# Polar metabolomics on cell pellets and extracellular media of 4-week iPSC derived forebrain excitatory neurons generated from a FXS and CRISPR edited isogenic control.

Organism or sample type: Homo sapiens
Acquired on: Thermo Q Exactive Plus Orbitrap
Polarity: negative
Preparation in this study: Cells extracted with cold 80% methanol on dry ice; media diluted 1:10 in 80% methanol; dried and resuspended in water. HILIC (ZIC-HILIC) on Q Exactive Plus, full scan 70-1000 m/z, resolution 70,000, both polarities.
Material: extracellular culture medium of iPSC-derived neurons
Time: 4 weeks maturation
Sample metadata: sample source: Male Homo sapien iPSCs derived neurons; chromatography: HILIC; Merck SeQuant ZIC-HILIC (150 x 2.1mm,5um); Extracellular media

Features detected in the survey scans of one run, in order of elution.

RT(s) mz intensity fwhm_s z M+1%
968 226.085 8.5e4 10 - -
968 227.093 8.1e4 7 - -
968 223.083 8.1e4 6 - -
968 197.046 7.7e4 6 - -
968 173.057 6.7e4 6 - -
968 245.116 6.7e4 4 - -
968 254.080 6.3e4 6 - -
969 114.933 1.5e5 19 - -
969 188.939 1.4e5 32 - -
969 286.923 1.1e5 32 - -
969 117.055 9.7e4 10 - -
969 240.100 7.3e4 12 - -
969 234.063 7.1e4 4 - -
969 254.069 6.4e4 6 - -
969 309.122 6.1e4 4 - -
969 241.073 5.6e4 4 - -
969 224.068 5.6e4 3 - -
969 236.094 5.4e4 4 - -
969 258.111 5.2e4 4 - -
970 93.000 9.1e4 10 - -
970 120.971 9.1e4 10 - -
970 144.974 7.7e4 10 - -
970 239.871 5.8e4 4 - -
972 115.058 1.1e5 12 - -
973 255.064 1.1e5 7 - -
973 296.091 1.1e5 9 - -
973 321.122 1.1e5 9 - -
973 251.069 1.1e5 9 - -
973 315.122 9.5e4 9 - -
973 264.110 8.9e4 9 - -
973 335.138 8.9e4 9 - -
973 273.075 8.9e4 9 - -
973 295.095 8.7e4 10 - -
973 265.121 8.7e4 9 - -
973 243.064 8.7e4 9 - -
973 244.095 8.6e4 7 - -
975 178.073 4.0e5 9 - -
975 227.069 3.9e5 8 - -
975 153.066 3.9e5 9 - -
975 149.082 3.9e5 9 - -
